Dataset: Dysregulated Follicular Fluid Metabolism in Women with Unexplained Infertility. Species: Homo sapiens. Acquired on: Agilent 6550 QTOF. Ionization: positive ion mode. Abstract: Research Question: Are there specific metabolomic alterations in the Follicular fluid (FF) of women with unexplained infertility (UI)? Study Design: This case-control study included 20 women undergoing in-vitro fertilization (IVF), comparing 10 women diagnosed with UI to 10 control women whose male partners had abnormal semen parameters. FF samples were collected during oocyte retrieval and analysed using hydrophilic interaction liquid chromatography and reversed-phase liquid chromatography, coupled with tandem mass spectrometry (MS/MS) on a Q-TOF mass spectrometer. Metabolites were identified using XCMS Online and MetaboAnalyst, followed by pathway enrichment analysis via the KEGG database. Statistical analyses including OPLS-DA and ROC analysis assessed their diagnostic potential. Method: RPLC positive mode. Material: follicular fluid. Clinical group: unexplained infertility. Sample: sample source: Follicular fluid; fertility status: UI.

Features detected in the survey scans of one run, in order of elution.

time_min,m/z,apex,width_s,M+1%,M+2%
8.44,550.2742,5.8e3,26,-,-
8.44,242.2460,5.4e3,51,-,-
8.44,472.3500,5.3e3,34,-,-
8.44,473.3456,4.3e3,27,-,-
8.44,420.3084,4.3e3,27,-,-
8.44,540.3050,4.2e3,20,-,-
8.44,254.2467,4.1e3,41,-,-
8.44,528.4021,4.1e3,23,-,-
8.44,428.3319,4.0e3,48,-,-
8.44,511.3801,3.8e3,20,-,-
8.44,524.4635,3.7e3,13,-,-
8.44,333.2975,3.7e3,23,-,-
8.44,332.3132,3.6e3,13,-,-
8.44,253.2511,3.5e3,26,-,-
8.44,564.3029,3.4e3,23,-,-
8.44,372.2590,3.3e3,16,-,-
8.44,566.2715,3.3e3,13,-,-
8.44,319.2816,3.3e3,20,-,-
8.44,348.2870,3.2e3,37,-,-
8.44,532.2786,3.0e3,13,-,-
8.44,425.2726,2.5e3,37,-,-
8.48,344.2110,1.4e4,33,33,-
8.48,399.2508,1.3e4,16,-,-
8.48,441.3686,1.3e4,26,-,-
8.48,504.3042,1.3e4,23,37,-
8.48,378.3541,1.1e4,23,-,-
8.48,744.4478,9.7e3,26,44,-
8.48,435.2846,9.6e3,51,40,-
8.48,363.3071,9.4e3,48,-,-
8.48,600.2760,9.1e3,16,-,-
8.48,356.3127,8.0e3,19,-,-
8.48,386.3236,7.7e3,41,-,-
8.48,237.2197,7.7e3,34,-,-
8.48,355.2806,7.5e3,30,-,-
8.48,500.2739,6.7e3,23,-,-
8.48,423.3573,6.5e3,37,-,-
8.48,476.3099,6.4e3,26,45,-
8.48,516.3857,6.2e3,37,-,-
8.48,443.3815,6.0e3,26,-,-
8.48,324.2877,5.7e3,19,-,-
8.48,219.2093,5.1e3,41,-,-
8.48,524.2721,4.3e3,20,-,-
8.48,385.2911,4.0e3,13,-,-
8.48,283.2606,3.8e3,23,-,-
8.48,602.2755,3.5e3,12,-,-
8.48,409.3399,3.2e3,16,-,-
8.48,728.4379,3.0e3,23,-,-
8.48,307.2603,2.7e3,34,-,-
8.48,749.4031,2.5e3,16,-,-
8.54,168.9766,8.9e3,23,-,-
8.54,532.3817,7.5e3,30,-,-
8.54,558.2916,7.4e3,20,35,-
8.54,337.2711,7.2e3,73,-,-
8.54,358.3290,7.1e3,16,-,-
8.54,323.2539,6.8e3,37,-,-
8.54,727.4212,6.8e3,26,-,-
8.54,408.3648,6.5e3,23,-,-
8.54,425.3728,6.4e3,19,-,-
8.54,515.3538,6.3e3,23,-,-
8.54,452.3902,5.5e3,30,-,-
8.54,335.2538,5.2e3,26,-,-
8.54,506.4510,5.1e3,16,-,-
8.54,407.3334,4.4e3,23,-,-
8.54,300.2873,4.3e3,62,-,-
8.54,283.1733,4.0e3,34,-,-
8.54,594.2593,4.0e3,16,-,-
8.54,578.2766,3.6e3,17,-,-
8.54,451.3588,3.3e3,34,-,-
8.54,465.3369,3.0e3,16,-,-
8.54,772.4697,2.9e3,20,-,-
8.54,582.2911,2.8e3,17,-,-
8.54,537.3372,2.8e3,23,-,-
8.54,572.4289,2.7e3,16,-,-
8.59,242.2829,9.6e3,27,-,-
8.59,788.4742,8.0e3,31,48,-
8.59,576.2756,7.1e3,20,-,-
8.59,422.3797,7.1e3,27,-,-
8.59,483.2454,6.3e3,20,-,-
8.59,539.3125,6.1e3,20,-,-
8.59,512.4113,5.6e3,37,-,-
8.59,559.3801,5.6e3,23,-,-
8.59,327.1998,4.9e3,37,-,-
8.59,987.6338,4.7e3,16,59,-
8.59,771.4484,4.6e3,23,-,-
8.59,564.3431,4.5e3,13,-,-
8.59,279.6458,4.4e3,23,-,-
8.59,476.2720,3.9e3,34,-,-
8.59,438.3750,3.0e3,28,-,-
8.59,603.2878,2.6e3,28,-,-
8.64,367.2794,1.4e4,28,-,-
8.64,527.3081,1.1e4,27,45,-
8.64,526.3227,9.3e3,31,-,-
8.64,590.3177,9.1e3,27,30,-
8.64,576.4075,7.1e3,27,38,-
8.64,556.4376,5.3e3,34,-,-
8.64,786.9751,5.0e3,14,84,-
8.64,526.3926,4.2e3,25,-,-
8.64,973.6184,4.0e3,17,-,-
8.64,997.6210,3.8e3,17,-,-
8.64,815.4739,2.7e3,14,-,-
8.64,540.4416,2.6e3,41,-,-
8.64,581.3611,2.1e3,21,-,-
8.64,251.0450,2.0e3,21,-,-
8.64,345.2977,2.0e3,18,-,-
8.70,977.6509,1.4e4,17,48,-
8.70,540.3449,8.0e3,53,-,-
8.70,290.2822,5.7e3,41,-,-
8.70,774.9745,5.7e3,21,94,-
8.70,466.4050,5.5e3,35,-,-
8.70,832.4991,5.5e3,24,42,-
8.70,963.6349,4.6e3,24,54,-
8.70,603.4063,4.4e3,28,-,-
8.70,553.3888,3.4e3,24,-,-
8.70,949.6188,3.4e3,21,-,-
8.70,554.4196,2.8e3,14,-,-
8.70,561.3993,2.4e3,21,-,-
8.76,267.6457,8.3e3,43,31,-
8.76,620.4364,7.0e3,34,38,-
8.76,584.3531,2.7e3,34,-,-
8.76,598.4486,2.5e3,25,-,-
8.76,550.3264,2.4e3,28,-,-
8.76,359.2052,2.4e3,18,-,-
8.76,625.3876,2.2e3,18,-,-
8.82,245.2250,1.2e4,63,-,-
8.82,570.4164,5.4e3,18,-,-
8.82,465.3748,5.3e3,37,-,-
8.82,876.5254,3.0e3,25,-,-
8.82,599.4382,1.9e3,28,-,-
8.82,403.2308,1.8e3,18,-,-
8.82,296.6664,1.8e3,22,-,-
8.89,762.9750,9.1e3,37,40,-
8.89,664.4632,6.7e3,37,36,-
8.89,560.4107,5.5e3,50,-,-
8.89,600.4631,4.6e3,36,32,-
8.89,305.3009,3.5e3,53,-,-
8.89,647.4321,3.3e3,31,-,-
8.89,919.6681,3.2e3,24,61,-
8.89,124.9994,2.8e3,35,-,-
8.89,584.4650,2.5e3,31,-,-
8.89,669.4131,2.0e3,18,-,-
8.89,589.3117,1.6e3,22,-,-
8.95,510.4313,5.6e3,28,28,-
8.95,614.4428,4.9e3,24,-,-
8.95,644.4889,4.0e3,36,-,-
8.95,612.3700,3.7e3,28,-,-
8.95,481.3077,3.3e3,24,-,-
8.95,597.4149,2.9e3,24,-,-
8.95,605.4345,2.8e3,36,-,-
8.95,754.9847,1.8e3,31,-,-
8.95,241.1796,1.7e3,27,-,-
8.95,765.9827,1.7e3,27,78,-
9.00,515.3104,1.4e4,47,60,-
9.00,611.3522,1.1e4,27,-,-
9.00,526.4261,7.8e3,30,31,-
9.00,438.2954,5.3e3,39,-,-
9.00,613.4058,2.7e3,35,-,-
9.00,246.2294,2.2e3,40,-,-
9.00,920.5510,2.2e3,17,-,-
9.06,655.3788,1.4e4,33,-,-
9.06,304.2979,1.3e4,56,-,-
9.06,763.4768,7.7e3,37,-,-
9.06,708.4897,5.2e3,39,42,-
9.06,628.3802,5.1e3,30,41,-
9.06,658.4702,4.7e3,20,-,-
9.06,554.4547,4.3e3,27,-,-
9.06,998.6541,3.6e3,33,-,-
9.06,895.6686,3.3e3,20,53,-
9.06,688.5147,3.1e3,25,-,-
9.06,641.4381,3.1e3,20,-,-
9.06,691.4584,2.7e3,30,-,-
9.06,171.1366,2.6e3,30,-,-
9.06,588.4360,2.3e3,13,-,-
9.06,507.8228,2.3e3,34,-,-
9.06,633.3364,2.2e3,27,-,-
9.06,628.4893,2.0e3,24,-,-
9.11,604.4366,6.7e3,46,-,-
9.11,702.4954,3.5e3,16,-,-
9.11,677.3615,3.0e3,22,55,-
9.11,701.4285,2.4e3,22,-,-
9.11,258.1085,2.2e3,30,-,-
9.16,707.5002,1.1e4,32,-,-
9.16,672.4060,8.1e3,31,40,-
9.16,377.2286,6.2e3,25,-,-
9.16,721.3876,3.7e3,25,-,-
9.16,543.3852,3.2e3,22,-,-
9.16,921.6826,2.5e3,16,-,-
9.16,735.4836,2.4e3,19,-,-
9.22,242.2462,1.0e4,28,-,-
9.22,528.3257,6.7e3,26,-,-
9.22,553.4255,6.2e3,32,-,-
9.22,775.9816,4.6e3,25,80,-
9.22,528.8193,4.3e3,23,-,-
9.22,752.5158,4.2e3,38,46,-
9.22,585.3401,3.5e3,19,-,-
9.22,541.3460,2.8e3,43,-,-
9.26,534.2924,1.5e4,57,29,-
9.26,716.4319,1.2e4,29,44,-
9.26,240.2668,1.1e4,29,-,-
9.26,614.4781,7.9e3,32,42,-
9.26,409.1982,7.7e3,22,-,-
